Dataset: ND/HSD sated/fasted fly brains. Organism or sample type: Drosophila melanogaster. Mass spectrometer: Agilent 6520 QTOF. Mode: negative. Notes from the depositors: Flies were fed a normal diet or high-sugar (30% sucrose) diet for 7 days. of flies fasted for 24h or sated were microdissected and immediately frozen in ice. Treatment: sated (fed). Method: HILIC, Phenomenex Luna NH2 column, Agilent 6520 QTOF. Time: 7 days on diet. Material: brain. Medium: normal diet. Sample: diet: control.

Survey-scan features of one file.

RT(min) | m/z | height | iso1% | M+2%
1.91 | 473.276 | 1.1e3 | - | -
1.91 | 188.937 | 1.1e3 | - | -
1.91 | 1041.048 | 9.8e2 | - | -
1.91 | 224.027 | 9.5e2 | - | -
1.91 | 446.203 | 9.0e2 | - | -
1.91 | 368.241 | 8.4e2 | - | -
1.91 | 286.912 | 8.1e2 | - | -
1.92 | 596.333 | 1.9e3 | - | -
1.94 | 174.955 | 2.3e3 | - | -
1.94 | 626.556 | 2.3e3 | - | -
1.94 | 651.601 | 2.1e3 | - | -
1.94 | 176.982 | 1.3e3 | - | -
1.94 | 371.260 | 9.3e2 | - | -
1.94 | 176.929 | 9.1e2 | - | -
1.96 | 156.947 | 1.5e3 | - | -
1.96 | 122.968 | 1.1e3 | - | -
1.96 | 758.576 | 1.1e3 | - | -
1.96 | 459.325 | 1.0e3 | - | -
1.96 | 174.061 | 1.0e3 | - | -
1.96 | 254.091 | 8.8e2 | - | -
1.96 | 618.516 | 8.3e2 | - | -
1.96 | 737.487 | 7.6e2 | - | -
1.97 | 194.940 | 2.2e3 | - | -
1.97 | 396.347 | 2.0e3 | - | -
1.97 | 138.942 | 1.1e3 | - | -
1.97 | 508.480 | 1.1e3 | - | -
1.97 | 355.170 | 1.1e3 | - | -
1.97 | 240.061 | 1.0e3 | - | -
1.97 | 427.362 | 9.7e2 | - | -
1.97 | 114.926 | 8.9e2 | - | -
1.97 | 299.034 | 7.4e2 | - | -
1.99 | 849.604 | 1.5e3 | - | -
1.99 | 852.532 | 1.2e3 | - | -
1.99 | 609.555 | 7.3e2 | - | -
1.99 | 368.316 | 7.1e2 | - | -
2.01 | 338.270 | 1.7e3 | - | -
2.01 | 524.276 | 1.2e3 | - | -
2.01 | 326.235 | 1.2e3 | - | -
2.01 | 585.508 | 1.0e3 | - | -
2.01 | 254.958 | 9.9e2 | - | -
2.01 | 614.538 | 8.5e2 | - | -
2.01 | 654.578 | 8.3e2 | - | -
2.01 | 91.022 | 6.9e2 | - | -
2.02 | 199.165 | 1.8e3 | - | -
2.02 | 215.140 | 1.2e3 | - | -
2.02 | 253.035 | 1.1e3 | - | -
2.02 | 545.459 | 1.0e3 | - | -
2.02 | 549.536 | 8.9e2 | - | -
2.02 | 315.084 | 7.3e2 | - | -
2.02 | 880.570 | 7.2e2 | - | -
2.04 | 598.511 | 1.9e3 | - | -
2.04 | 208.935 | 8.3e2 | - | -
2.04 | 796.560 | 6.9e2 | - | -
2.06 | 652.600 | 1.4e3 | - | -
2.06 | 352.318 | 1.2e3 | - | -
2.06 | 546.457 | 1.2e3 | - | -
2.06 | 653.299 | 1.0e3 | - | -
2.07 | 227.201 | 2.2e3 | - | -
2.07 | 321.219 | 1.3e3 | - | -
2.07 | 284.279 | 1.0e3 | - | -
2.07 | 577.563 | 8.1e2 | - | -
2.07 | 225.028 | 8.0e2 | - | -
2.07 | 439.319 | 7.4e2 | - | -
2.07 | 214.145 | 7.3e2 | - | -
2.09 | 575.490 | 1.7e3 | 57 | -
2.09 | 508.475 | 1.3e3 | - | -
2.09 | 543.459 | 1.2e3 | - | -
2.09 | 854.557 | 1.1e3 | - | -
2.09 | 254.094 | 1.1e3 | - | -
2.09 | 546.462 | 1.0e3 | - | -
2.09 | 368.321 | 9.5e2 | - | -
2.09 | 534.488 | 8.8e2 | - | -
2.09 | 616.513 | 8.4e2 | - | -
2.09 | 407.327 | 7.7e2 | - | -
2.09 | 780.548 | 7.4e2 | - | -
2.09 | 184.134 | 7.2e2 | - | -
2.11 | 385.179 | 2.4e3 | - | -
2.11 | 386.255 | 1.5e3 | - | -
2.11 | 723.493 | 1.4e3 | - | -
2.11 | 715.522 | 1.3e3 | - | -
2.11 | 210.916 | 1.3e3 | - | -
2.11 | 98.952 | 1.2e3 | - | -
2.11 | 364.356 | 1.1e3 | - | -
2.11 | 806.572 | 1.1e3 | - | -
2.11 | 507.487 | 1.0e3 | - | -
2.11 | 701.508 | 1.0e3 | - | -
2.11 | 224.030 | 9.9e2 | - | -
2.11 | 833.593 | 9.2e2 | - | -
2.11 | 613.541 | 9.0e2 | - | -
2.11 | 732.523 | 8.3e2 | - | -
2.11 | 850.492 | 8.1e2 | 58 | -
2.11 | 586.346 | 7.8e2 | - | -
2.11 | 296.413 | 7.3e2 | - | -
2.12 | 402.310 | 1.7e3 | - | -
2.12 | 373.270 | 1.6e3 | - | -
2.12 | 355.167 | 1.6e3 | - | -
2.12 | 247.046 | 1.4e3 | - | -
2.12 | 201.125 | 1.3e3 | - | -
2.12 | 358.289 | 1.3e3 | - | -
2.12 | 321.216 | 1.1e3 | - | -
2.12 | 322.205 | 9.6e2 | - | -
2.12 | 368.233 | 9.3e2 | - | -
2.12 | 299.264 | 9.1e2 | - | -
2.12 | 344.236 | 8.4e2 | - | -
2.12 | 94.980 | 8.1e2 | - | -
2.12 | 293.173 | 7.3e2 | - | -
2.12 | 397.232 | 6.9e2 | - | -
2.14 | 362.210 | 2.3e3 | - | -
2.14 | 342.251 | 1.9e3 | - | -
2.14 | 395.217 | 1.9e3 | - | -
2.14 | 671.464 | 1.8e3 | - | -
2.14 | 659.490 | 1.8e3 | 45 | 41
2.14 | 673.473 | 1.8e3 | - | -
2.14 | 359.220 | 1.5e3 | - | -
2.14 | 409.211 | 1.4e3 | - | -
2.14 | 804.568 | 1.2e3 | - | -
2.14 | 784.579 | 1.1e3 | 50 | -
2.14 | 309.226 | 1.1e3 | - | -
2.14 | 435.356 | 1.1e3 | - | -
2.14 | 334.310 | 1.1e3 | - | -
2.14 | 446.200 | 9.8e2 | - | -
2.14 | 731.554 | 8.1e2 | - | -
2.14 | 303.201 | 7.9e2 | - | -
2.14 | 667.316 | 7.8e2 | - | -
2.14 | 856.575 | 7.7e2 | - | -
2.14 | 269.031 | 7.4e2 | - | -
2.14 | 210.149 | 7.4e2 | - | -
2.14 | 381.222 | 7.2e2 | - | -
2.14 | 416.290 | 7.0e2 | - | -
2.16 | 199.160 | 2.0e3 | - | -
2.16 | 424.330 | 1.9e3 | - | -
2.16 | 812.542 | 1.8e3 | - | -
2.16 | 700.500 | 1.6e3 | - | -
2.16 | 337.220 | 1.4e3 | - | -
2.16 | 297.048 | 1.3e3 | - | -
2.16 | 363.222 | 1.2e3 | - | -
2.16 | 585.513 | 1.2e3 | - | -
2.16 | 570.471 | 1.1e3 | - | -
2.16 | 724.501 | 1.0e3 | - | -
2.16 | 401.267 | 9.9e2 | - | -
2.16 | 208.134 | 8.8e2 | - | -
2.16 | 386.184 | 8.4e2 | - | -
2.16 | 645.458 | 8.2e2 | - | -
2.16 | 580.529 | 7.4e2 | - | -
2.17 | 277.228 | 2.0e3 | - | -
2.17 | 388.272 | 2.0e3 | - | -
2.17 | 756.559 | 1.9e3 | 49 | -
2.17 | 630.553 | 1.9e3 | 35 | -
2.17 | 832.587 | 1.8e3 | 64 | 81
2.17 | 758.568 | 1.8e3 | 51 | 32
2.17 | 415.292 | 1.7e3 | - | -
2.17 | 389.253 | 1.5e3 | - | -
2.17 | 725.510 | 1.4e3 | - | -
2.17 | 267.110 | 1.3e3 | - | -
2.17 | 417.259 | 1.2e3 | - | -
2.17 | 567.549 | 1.2e3 | - | -
2.17 | 358.281 | 1.1e3 | - | -
2.17 | 570.462 | 9.7e2 | - | -
2.17 | 540.274 | 8.7e2 | - | -
2.17 | 860.596 | 8.2e2 | 64 | -
2.17 | 361.202 | 7.8e2 | - | -
2.17 | 194.152 | 7.6e2 | - | -
2.17 | 529.460 | 6.9e2 | - | -
2.19 | 342.249 | 1.9e3 | - | -
2.19 | 328.251 | 1.8e3 | - | -
2.19 | 302.282 | 1.7e3 | - | -
2.19 | 597.516 | 1.5e3 | - | -
2.19 | 379.291 | 1.4e3 | - | -
2.19 | 316.245 | 1.3e3 | - | -
2.19 | 782.564 | 1.1e3 | 59 | -
2.19 | 404.292 | 1.1e3 | - | -
2.19 | 590.491 | 1.1e3 | - | -
2.19 | 149.007 | 1.0e3 | - | -
2.19 | 858.590 | 9.7e2 | - | -
2.19 | 299.031 | 8.9e2 | - | -
2.19 | 396.215 | 7.2e2 | - | -
2.21 | 378.219 | 2.2e3 | - | -
2.21 | 411.265 | 1.3e3 | - | -
2.21 | 360.202 | 1.0e3 | - | -
2.21 | 158.126 | 9.9e2 | - | -
2.21 | 174.957 | 9.6e2 | - | -
2.21 | 672.464 | 9.6e2 | - | -
2.21 | 256.241 | 8.9e2 | - | -
2.21 | 399.250 | 8.4e2 | - | -
2.21 | 322.210 | 7.8e2 | - | -
2.21 | 802.565 | 7.7e2 | - | -
2.22 | 394.217 | 1.2e3 | - | -
2.22 | 407.198 | 9.6e2 | - | -
2.22 | 414.291 | 8.9e2 | - | -
2.22 | 669.454 | 7.0e2 | - | -
2.24 | 352.244 | 1.6e3 | - | -
2.24 | 311.241 | 1.3e3 | - | -
2.24 | 576.491 | 8.3e2 | - | -
2.26 | 324.229 | 2.0e3 | - | -
2.26 | 310.300 | 1.5e3 | - | -
2.26 | 427.359 | 1.0e3 | - | -
2.26 | 176.929 | 8.3e2 | - | -
2.26 | 675.488 | 7.7e2 | - | -
2.27 | 199.158 | 1.9e3 | - | -
2.27 | 352.248 | 1.4e3 | - | -
2.27 | 422.159 | 1.2e3 | - | -
2.27 | 247.043 | 1.1e3 | - | -
2.27 | 306.205 | 1.1e3 | - | -
2.27 | 243.176 | 9.5e2 | - | -
2.27 | 270.880 | 7.8e2 | - | -
2.27 | 211.046 | 7.5e2 | - | -
2.29 | 123.011 | 1.9e3 | - | -
2.29 | 423.156 | 1.6e3 | - | -
2.29 | 219.175 | 1.5e3 | - | -
2.29 | 291.217 | 1.0e3 | - | -
2.29 | 61.989 | 8.2e2 | - | -
2.29 | 303.205 | 7.7e2 | - | -
2.29 | 347.216 | 7.6e2 | - | -
2.29 | 371.258 | 7.4e2 | - | -
2.29 | 240.059 | 7.2e2 | - | -
2.31 | 210.919 | 1.1e3 | - | -
2.32 | 176.984 | 7.4e2 | - | -
2.36 | 241.215 | 7.2e2 | - | -
2.37 | 404.277 | 8.7e2 | - | -
2.37 | 411.275 | 8.0e2 | - | -
2.39 | 208.070 | 9.1e2 | - | -
2.39 | 360.200 | 8.1e2 | - | -
2.41 | 375.208 | 2.0e3 | - | -
2.41 | 380.220 | 1.9e3 | - | -
2.41 | 378.216 | 1.6e3 | - | -
2.41 | 351.251 | 1.2e3 | - | -
2.41 | 415.279 | 1.0e3 | - | -
2.42 | 366.230 | 1.5e3 | - | -
2.42 | 178.087 | 1.4e3 | - | -
2.42 | 212.129 | 1.0e3 | - | -
2.44 | 324.224 | 2.4e3 | - | -
2.44 | 362.212 | 2.4e3 | - | -
2.44 | 349.231 | 1.3e3 | - | -
2.44 | 315.271 | 1.3e3 | - | -
2.44 | 277.231 | 1.2e3 | - | -
2.44 | 434.043 | 9.6e2 | - | -
2.44 | 659.481 | 9.3e2 | - | -
2.44 | 365.231 | 9.0e2 | - | -
2.44 | 401.257 | 7.7e2 | - | -
2.46 | 115.076 | 1.7e3 | - | -
2.46 | 326.234 | 1.6e3 | - | -
2.46 | 435.356 | 9.0e2 | - | -
2.46 | 396.216 | 8.9e2 | - | -
2.46 | 866.006 | 7.9e2 | - | -
2.46 | 333.138 | 7.5e2 | - | -
2.46 | 309.221 | 7.1e2 | - | -
2.46 | 939.999 | 7.0e2 | - | -
2.47 | 186.973 | 2.3e3 | - | -
2.47 | 969.002 | 1.8e3 | - | -
2.47 | 958.972 | 1.8e3 | 26 | -
2.47 | 691.975 | 1.3e3 | - | -
2.47 | 1034.995 | 1.2e3 | - | -
2.47 | 309.227 | 8.6e2 | - | -
2.47 | 867.005 | 7.8e2 | - | -
2.47 | 827.987 | 7.8e2 | - | -
2.47 | 807.989 | 7.2e2 | - | -
2.47 | 329.245 | 7.1e2 | - | -
2.47 | 158.086 | 6.9e2 | - | -
2.49 | 121.029 | 1.3e3 | - | -
2.49 | 181.134 | 1.2e3 | - | -
2.49 | 336.898 | 9.7e2 | - | -
2.49 | 994.033 | 9.5e2 | - | -
2.49 | 984.996 | 9.3e2 | - | -
2.49 | 208.133 | 8.5e2 | - | -
2.49 | 208.075 | 8.4e2 | - | -
2.49 | 382.214 | 8.4e2 | - | -
2.49 | 322.206 | 8.3e2 | - | -
2.51 | 379.295 | 9.6e2 | - | -
2.51 | 321.209 | 7.9e2 | - | -
2.52 | 112.985 | 9.1e2 | - | -
2.52 | 261.064 | 9.1e2 | - | -
2.52 | 855.979 | 8.8e2 | - | -
2.52 | 292.892 | 8.6e2 | - | -
2.54 | 727.994 | 1.7e3 | 24 | -
2.54 | 258.920 | 1.1e3 | - | -
2.54 | 482.326 | 1.1e3 | - | -
2.54 | 1031.979 | 9.9e2 | - | -
2.54 | 1042.041 | 8.3e2 | - | -
2.54 | 998.014 | 7.2e2 | - | -
2.56 | 212.075 | 1.8e3 | - | -
2.56 | 179.071 | 1.0e3 | - | -
2.56 | 161.028 | 1.0e3 | - | -
2.56 | 212.131 | 8.8e2 | - | -
2.56 | 827.983 | 8.1e2 | - | -
2.57 | 171.137 | 2.3e3 | - | -
2.57 | 159.083 | 1.5e3 | - | -
2.59 | 236.179 | 1.4e3 | - | -
2.59 | 129.091 | 1.1e3 | - | -
2.61 | 303.204 | 2.4e3 | 31 | -
2.61 | 697.484 | 1.8e3 | 41 | -
2.61 | 388.268 | 1.6e3 | - | -
2.61 | 699.497 | 1.6e3 | - | -
2.61 | 671.466 | 1.6e3 | 34 | -
2.61 | 766.524 | 1.4e3 | - | -
2.61 | 812.544 | 1.3e3 | - | -
2.61 | 804.572 | 1.2e3 | - | -
2.61 | 802.563 | 1.2e3 | 65 | -
2.61 | 758.561 | 1.1e3 | - | -
2.61 | 832.589 | 1.0e3 | - | -
2.61 | 673.481 | 9.6e2 | - | -
2.61 | 1010.025 | 7.7e2 | - | -
2.62 | 838.556 | 1.9e3 | 39 | -
2.62 | 764.537 | 1.7e3 | 47 | -
2.62 | 278.176 | 1.6e3 | - | -
2.62 | 183.148 | 1.2e3 | - | -
2.62 | 345.245 | 9.9e2 | - | -
2.62 | 828.567 | 9.5e2 | - | -
2.62 | 830.599 | 9.5e2 | - | -
2.62 | 317.221 | 8.7e2 | - | -
2.62 | 852.542 | 8.0e2 | 50 | -
2.62 | 832.593 | 8.0e2 | - | -
2.62 | 806.572 | 7.7e2 | - | -
2.62 | 762.529 | 7.3e2 | - | -
2.64 | 136.016 | 2.1e3 | - | -
2.66 | 230.091 | 9.4e2 | - | -
2.66 | 695.464 | 9.2e2 | 57 | -
2.66 | 693.448 | 8.2e2 | - | -
2.66 | 461.268 | 7.1e2 | - | -
2.66 | 854.556 | 7.0e2 | - | -
2.67 | 576.328 | 2.3e3 | 39 | -
2.67 | 409.234 | 2.1e3 | - | -
2.67 | 588.294 | 1.6e3 | 36 | -
2.67 | 478.293 | 1.5e3 | - | -
2.67 | 504.309 | 1.4e3 | - | -
2.67 | 590.313 | 1.4e3 | - | -
2.67 | 616.326 | 1.3e3 | - | -
2.67 | 506.323 | 1.2e3 | 31 | -
2.67 | 455.214 | 1.1e3 | - | -
2.67 | 92.027 | 1.0e3 | - | -
2.67 | 459.250 | 9.8e2 | - | -
2.67 | 505.313 | 9.4e2 | - | -
2.67 | 457.235 | 7.8e2 | - | -
2.67 | 460.258 | 7.4e2 | - | -
2.69 | 528.291 | 2.1e3 | - | -
2.69 | 526.315 | 1.6e3 | - | -
2.69 | 530.295 | 1.2e3 | - | -
2.69 | 480.310 | 9.0e2 | - | -
2.69 | 193.062 | 6.9e2 | - | -
2.71 | 194.078 | 7.2e2 | - | -
2.72 | 687.541 | 1.3e3 | - | -
2.72 | 349.069 | 1.2e3 | - | -
2.72 | 373.112 | 1.0e3 | - | -
2.74 | 270.877 | 1.1e3 | - | -
2.74 | 336.896 | 9.4e2 | - | -
2.74 | 176.983 | 8.8e2 | - | -
2.74 | 186.973 | 7.8e2 | - | -
2.76 | 121.031 | 1.1e3 | - | -
2.76 | 697.296 | 1.1e3 | - | -
2.76 | 784.496 | 9.7e2 | 69 | -
2.76 | 176.928 | 7.1e2 | - | -
2.77 | 210.914 | 1.5e3 | - | -
2.77 | 152.933 | 1.1e3 | - | -
2.77 | 208.072 | 1.0e3 | - | -
2.79 | 285.098 | 1.0e3 | - | -
2.81 | 810.534 | 9.8e2 | - | -
2.81 | 176.981 | 8.8e2 | - | -
2.82 | 826.517 | 1.2e3 | - | -
2.82 | 804.487 | 8.6e2 | - | -
2.84 | 824.518 | 1.1e3 | - | -
2.84 | 752.547 | 1.0e3 | - | -
2.86 | 676.526 | 1.5e3 | 45 | -
2.87 | 674.510 | 1.5e3 | 38 | -
2.87 | 796.489 | 7.4e2 | - | -
2.87 | 282.266 | 6.9e2 | - | -
2.89 | 253.217 | 1.2e3 | - | -
2.89 | 798.489 | 1.1e3 | 45 | -
2.89 | 822.498 | 7.9e2 | 57 | -
2.91 | 208.069 | 1.3e3 | - | -
2.92 | 171.137 | 1.6e3 | - | -
2.92 | 662.475 | 1.5e3 | - | -
2.92 | 800.492 | 1.3e3 | 53 | 50
2.96 | 254.904 | 7.7e2 | - | -
2.97 | 192.068 | 9.9e2 | - | -
2.97 | 285.043 | 8.9e2 | - | -
3.01 | 143.108 | 1.5e3 | - | -
3.02 | 696.314 | 1.8e3 | - | -
3.02 | 235.180 | 1.8e3 | - | -
3.02 | 336.899 | 8.8e2 | - | -
3.02 | 1010.566 | 7.4e2 | 57 | -
3.04 | 194.939 | 1.7e3 | - | -
3.04 | 282.274 | 1.1e3 | - | -
3.04 | 193.058 | 9.1e2 | - | -
3.04 | 292.893 | 6.9e2 | - | -
3.07 | 155.946 | 1.7e3 | - | -
3.07 | 709.526 | 1.5e3 | - | -
3.07 | 697.296 | 1.3e3 | - | -
3.07 | 151.043 | 1.0e3 | - | -
3.09 | 583.368 | 2.3e3 | 47 | -
3.09 | 232.920 | 1.4e3 | - | -
3.09 | 609.380 | 8.4e2 | - | -
3.09 | 294.241 | 7.4e2 | - | -
3.09 | 725.507 | 6.9e2 | - | -
3.12 | 199.170 | 8.7e2 | - | -
3.14 | 152.933 | 1.0e3 | - | -
3.14 | 673.511 | 9.5e2 | 52 | -
3.14 | 121.028 | 8.7e2 | - | -
3.16 | 208.071 | 1.6e3 | - | -
3.16 | 134.046 | 1.5e3 | - | -
3.16 | 681.494 | 1.4e3 | 64 | -
3.17 | 645.487 | 7.5e2 | - | -
